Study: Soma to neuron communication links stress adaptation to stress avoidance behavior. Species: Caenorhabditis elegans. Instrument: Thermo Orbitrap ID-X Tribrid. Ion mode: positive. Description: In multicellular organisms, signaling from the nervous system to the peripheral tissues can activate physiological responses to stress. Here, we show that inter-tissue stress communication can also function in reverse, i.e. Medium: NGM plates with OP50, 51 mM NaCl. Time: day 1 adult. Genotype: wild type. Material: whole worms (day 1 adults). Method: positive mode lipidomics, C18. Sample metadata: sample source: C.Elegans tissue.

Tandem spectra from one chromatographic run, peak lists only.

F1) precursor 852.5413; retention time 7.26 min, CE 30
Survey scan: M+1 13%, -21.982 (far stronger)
> 146.982 / 51
> 148.987 / 13
> 161.851 / 8
> 184.073 / 100
> 185.076 / 8
> 294.126 / 10
> 310.712 / 8
> 335.836 / 8
> 668.471 / 20
> 669.477 / 31
> 670.478 / 74
> 695.031 / 8
> 794.471 / 17

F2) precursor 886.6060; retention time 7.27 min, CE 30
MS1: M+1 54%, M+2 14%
> 184.073 / 100
> 828.549 / 4

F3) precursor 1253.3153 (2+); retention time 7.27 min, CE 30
> 184.073 / 100
> 198.088 / 3
> 524.312 / 14
> 526.330 / 11
> 641.695 / 3
> 667.473 / 33
> 668.473 / 11
> 791.461 / 13
> 792.456 / 4
> 828.557 / 11
> 850.538 / 20
> 851.538 / 9
> 1854.444 / 4

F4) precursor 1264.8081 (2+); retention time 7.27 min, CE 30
> 217.510 / 4
> 244.950 / 5
> 248.672 / 4
> 336.059 / 5
> 460.050 / 5
> 645.488 / 6
> 667.471 / 100
> 668.475 / 45
> 718.467 / 6
> 791.462 / 44
> 792.465 / 18
> 850.540 / 63
> 851.537 / 30
> 852.544 / 8

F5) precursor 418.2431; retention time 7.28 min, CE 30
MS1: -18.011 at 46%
> 76.470 / 94
> 99.043 / 90
> 100.932 / 98
> 130.579 / 89
> 244.279 / 100

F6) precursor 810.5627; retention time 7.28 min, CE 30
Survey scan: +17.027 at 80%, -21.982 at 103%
> 121.169 / 3
> 139.689 / 3
> 171.780 / 3
> 184.073 / 100
> 205.742 / 3
> 272.872 / 4

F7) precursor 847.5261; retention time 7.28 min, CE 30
> 184.073 / 93
> 206.913 / 21
> 341.180 / 38
> 445.093 / 21
> 524.315 / 84
> 526.329 / 100
> 527.331 / 27
> 561.728 / 21

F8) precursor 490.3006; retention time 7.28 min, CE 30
> 97.064 / 100
> 113.770 / 74
> 134.802 / 86
> 156.411 / 71
> 162.874 / 73
> 199.386 / 74
> 234.648 / 87
> 481.981 / 74

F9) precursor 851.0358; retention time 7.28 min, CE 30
> 93.070 / 3
> 146.982 / 76
> 361.273 / 5
> 487.222 / 3
> 645.488 / 8
> 646.489 / 5
> 667.470 / 100
> 668.473 / 52
> 791.462 / 20
> 792.466 / 11

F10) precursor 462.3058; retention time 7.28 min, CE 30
> 66.064 / 100
> 298.924 / 98
> 387.735 / 95
> 400.360 / 96

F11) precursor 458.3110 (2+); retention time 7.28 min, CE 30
> 167.887 / 92
> 730.171 / 100

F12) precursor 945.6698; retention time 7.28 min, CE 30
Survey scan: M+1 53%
> 184.073 / 100
> 185.076 / 10
> 236.880 / 5
> 300.013 / 9
> 301.016 / 6
> 302.010 / 14
> 391.059 / 5
> 524.315 / 7
> 525.317 / 8
> 526.329 / 11

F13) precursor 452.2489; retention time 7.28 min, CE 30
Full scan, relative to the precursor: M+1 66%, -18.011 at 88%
> 55.813 / 79
> 57.414 / 83
> 93.154 / 89
> 101.952 / 69
> 133.087 / 80
> 152.582 / 100
> 239.149 / 89
> 281.681 / 85

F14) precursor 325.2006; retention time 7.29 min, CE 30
> 58.101 / 88
> 77.732 / 88
> 82.766 / 85
> 158.300 / 80
> 162.230 / 100
> 199.422 / 86
> 229.145 / 89
> 306.272 / 80

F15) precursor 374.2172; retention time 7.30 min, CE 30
> 107.299 / 100
> 153.314 / 87
> 194.408 / 90

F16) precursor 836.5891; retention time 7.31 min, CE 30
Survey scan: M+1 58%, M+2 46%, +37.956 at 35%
> 184.052 / 5
> 184.073 / 100

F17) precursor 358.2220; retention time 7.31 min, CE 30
> 63.050 / 90
> 90.138 / 99
> 92.294 / 88
> 95.282 / 90
> 99.237 / 89
> 110.735 / 100
> 144.875 / 93

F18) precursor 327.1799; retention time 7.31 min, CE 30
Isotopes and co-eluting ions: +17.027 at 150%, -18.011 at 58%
> 52.199 / 89
> 136.905 / 100
> 148.510 / 92
> 150.360 / 76
> 152.612 / 78

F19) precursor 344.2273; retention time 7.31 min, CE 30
> 68.609 / 79
> 69.768 / 79
> 83.945 / 70
> 88.112 / 100
> 101.362 / 82
> 156.822 / 75
> 196.263 / 73

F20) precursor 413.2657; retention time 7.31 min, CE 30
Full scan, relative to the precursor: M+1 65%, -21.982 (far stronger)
> 114.869 / 86
> 339.951 / 83
> 371.972 / 86
> 413.272 / 100

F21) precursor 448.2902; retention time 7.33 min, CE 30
> 88.112 / 100
> 138.090 / 72
> 150.911 / 69
> 310.862 / 92

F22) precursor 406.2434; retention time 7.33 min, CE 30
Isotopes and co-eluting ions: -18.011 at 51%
> 72.094 / 99
> 72.232 / 89
> 77.034 / 100

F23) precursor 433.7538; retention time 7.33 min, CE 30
> 88.112 / 100
> 147.066 / 85
> 162.189 / 98
> 184.183 / 77
> 218.865 / 78
> 304.990 / 84
> 326.316 / 71
> 333.012 / 81
> 371.295 / 97

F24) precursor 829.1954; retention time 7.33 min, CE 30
> 184.073 / 100
> 185.077 / 4

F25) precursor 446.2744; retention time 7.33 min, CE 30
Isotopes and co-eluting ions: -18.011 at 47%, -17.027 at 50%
> 207.856 / 100
> 365.430 / 91
> 383.474 / 96
> 410.376 / 95

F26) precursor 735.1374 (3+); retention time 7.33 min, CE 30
> 166.160 / 23
> 184.074 / 21
> 407.771 / 20
> 723.144 / 96
> 723.481 / 100
> 1001.147 / 21
> 1001.645 / 23
> 1213.033 / 19

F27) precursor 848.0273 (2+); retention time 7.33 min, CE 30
> 184.074 / 100
> 191.179 / 10
> 276.409 / 11
> 524.316 / 50
> 526.330 / 34
> 620.470 / 18
> 665.466 / 11
> 864.510 / 11
> 866.515 / 24

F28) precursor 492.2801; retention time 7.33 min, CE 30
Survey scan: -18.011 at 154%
> 335.654 / 95
> 346.286 / 90
> 438.485 / 98
> 460.888 / 100
> 464.139 / 85

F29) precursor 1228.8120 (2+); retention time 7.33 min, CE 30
> 184.073 / 100
> 667.471 / 33
> 850.520 / 12

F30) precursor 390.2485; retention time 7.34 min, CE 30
> 57.070 / 12
> 85.107 / 11
> 149.023 / 100
> 195.767 / 11

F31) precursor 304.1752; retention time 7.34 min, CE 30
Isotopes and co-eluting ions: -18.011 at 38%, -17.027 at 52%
> 58.021 / 85
> 66.628 / 78
> 69.376 / 90
> 71.171 / 79
> 113.424 / 100
> 130.205 / 91
> 174.451 / 82
> 232.175 / 90

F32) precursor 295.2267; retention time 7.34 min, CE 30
> 96.017 / 89
> 102.697 / 81
> 137.097 / 100
> 144.028 / 80
> 156.759 / 80

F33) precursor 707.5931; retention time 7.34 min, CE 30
> 221.261 / 22
> 244.826 / 23
> 244.866 / 24
> 311.295 / 27
> 368.352 / 100
> 423.323 / 41
> 707.595 / 71

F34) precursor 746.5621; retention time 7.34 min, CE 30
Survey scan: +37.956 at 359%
> 164.732 / 57
> 184.073 / 100
> 364.159 / 62
> 605.513 / 79

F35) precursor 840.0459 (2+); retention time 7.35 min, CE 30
> 166.266 / 3
> 184.073 / 100
> 185.078 / 6
> 524.320 / 8
> 526.325 / 4
> 667.470 / 20
> 668.479 / 9
> 791.462 / 8
> 792.483 / 3
> 828.568 / 3
> 850.535 / 10
> 851.530 / 4

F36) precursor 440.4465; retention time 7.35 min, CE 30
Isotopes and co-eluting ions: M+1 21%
> 53.975 / 100
> 238.736 / 91
> 362.920 / 97
> 363.709 / 85

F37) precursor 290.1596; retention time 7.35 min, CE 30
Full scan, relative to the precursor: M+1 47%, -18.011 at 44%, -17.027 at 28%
> 53.057 / 21
> 58.050 / 20
> 69.985 / 23
> 133.141 / 22
> 169.086 / 100

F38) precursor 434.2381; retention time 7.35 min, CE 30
> 62.963 / 79
> 98.928 / 90
> 189.823 / 100
> 346.919 / 82

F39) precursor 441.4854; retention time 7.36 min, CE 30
> 58.065 / 77
> 77.552 / 100
> 95.551 / 79
> 204.046 / 89
> 273.470 / 78

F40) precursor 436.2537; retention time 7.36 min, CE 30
> 113.060 / 29
> 149.024 / 100
> 261.876 / 25
> 271.724 / 30

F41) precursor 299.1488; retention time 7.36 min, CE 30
> 71.952 / 90
> 89.437 / 94
> 252.337 / 100

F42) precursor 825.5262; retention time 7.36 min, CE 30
> 146.982 / 6
> 184.052 / 5
> 184.073 / 100
> 185.077 / 7
> 642.455 / 4

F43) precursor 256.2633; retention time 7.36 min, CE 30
> 62.848 / 19
> 64.958 / 22
> 67.538 / 17
> 77.571 / 25
> 167.081 / 18
> 256.264 / 100

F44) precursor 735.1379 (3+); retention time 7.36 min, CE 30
> 162.351 / 20
> 202.108 / 23
> 229.372 / 18
> 722.810 / 50
> 723.142 / 100
> 723.484 / 79
> 796.059 / 21
> 1089.459 / 20

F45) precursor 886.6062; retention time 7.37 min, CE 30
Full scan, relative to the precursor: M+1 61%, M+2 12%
> 184.073 / 100
> 828.556 / 4

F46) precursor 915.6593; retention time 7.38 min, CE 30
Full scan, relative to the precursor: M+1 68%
> 119.086 / 100
> 184.074 / 88
> 586.401 / 37

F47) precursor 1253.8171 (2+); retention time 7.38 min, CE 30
> 184.074 / 100
> 227.357 / 40
> 294.991 / 32
> 376.362 / 34
> 535.986 / 36
> 667.471 / 63

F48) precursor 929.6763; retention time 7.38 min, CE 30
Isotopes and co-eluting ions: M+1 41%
> 176.055 / 56
> 184.073 / 70
> 551.075 / 59
> 624.504 / 100
> 686.839 / 58

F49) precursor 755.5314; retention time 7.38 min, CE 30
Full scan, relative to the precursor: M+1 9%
> 86.097 / 4
> 184.073 / 100
> 185.077 / 31
> 186.078 / 22

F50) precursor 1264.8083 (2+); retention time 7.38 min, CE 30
> 242.187 / 35
> 250.834 / 37
> 647.216 / 39
> 667.468 / 100
> 791.466 / 59
> 850.535 / 55
> 947.755 / 38
> 1615.562 / 46

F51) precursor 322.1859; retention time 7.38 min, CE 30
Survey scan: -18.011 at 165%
> 80.903 / 97
> 99.044 / 100
> 167.849 / 87
> 249.216 / 91

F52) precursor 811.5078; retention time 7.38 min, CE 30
> 86.096 / 12
> 146.982 / 22
> 184.073 / 100
> 591.439 / 4
> 629.454 / 35
> 630.462 / 5
> 667.464 / 4
> 753.445 / 6

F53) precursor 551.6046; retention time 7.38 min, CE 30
> 71.366 / 100
> 101.060 / 83
> 108.285 / 94
> 187.257 / 85
> 240.269 / 79
> 273.611 / 74
> 485.274 / 94

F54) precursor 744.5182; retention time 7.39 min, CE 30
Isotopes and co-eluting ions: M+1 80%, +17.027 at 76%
> 99.082 / 25
> 184.074 / 100
> 185.076 / 21
> 186.079 / 25
> 277.217 / 28
> 363.368 / 20
> 381.857 / 23
> 603.502 / 56

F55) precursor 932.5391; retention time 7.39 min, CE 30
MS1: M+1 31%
> 107.044 / 23
> 146.982 / 41
> 184.074 / 36
> 192.112 / 22
> 345.359 / 21
> 667.469 / 100
> 750.619 / 27
> 791.465 / 45

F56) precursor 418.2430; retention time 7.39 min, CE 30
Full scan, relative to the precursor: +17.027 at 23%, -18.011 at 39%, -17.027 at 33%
> 54.746 / 94
> 63.012 / 97
> 69.610 / 100
> 79.368 / 97
> 168.055 / 88
> 272.787 / 95

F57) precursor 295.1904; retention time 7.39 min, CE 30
> 51.044 / 89
> 120.980 / 82
> 149.957 / 87
> 284.088 / 100

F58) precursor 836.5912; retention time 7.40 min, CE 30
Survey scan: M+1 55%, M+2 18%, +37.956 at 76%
> 184.052 / 6
> 184.073 / 100

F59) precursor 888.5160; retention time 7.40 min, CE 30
> 119.085 / 72
> 129.054 / 6
> 133.065 / 10
> 184.073 / 100
> 185.077 / 13
> 263.129 / 14
> 279.124 / 21
> 363.174 / 15
> 367.671 / 6
> 529.917 / 8
> 814.941 / 7

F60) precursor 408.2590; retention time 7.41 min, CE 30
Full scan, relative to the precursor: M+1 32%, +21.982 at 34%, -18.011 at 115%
> 54.456 / 78
> 69.813 / 81
> 71.130 / 82
> 91.157 / 69
> 104.284 / 100
> 318.797 / 92
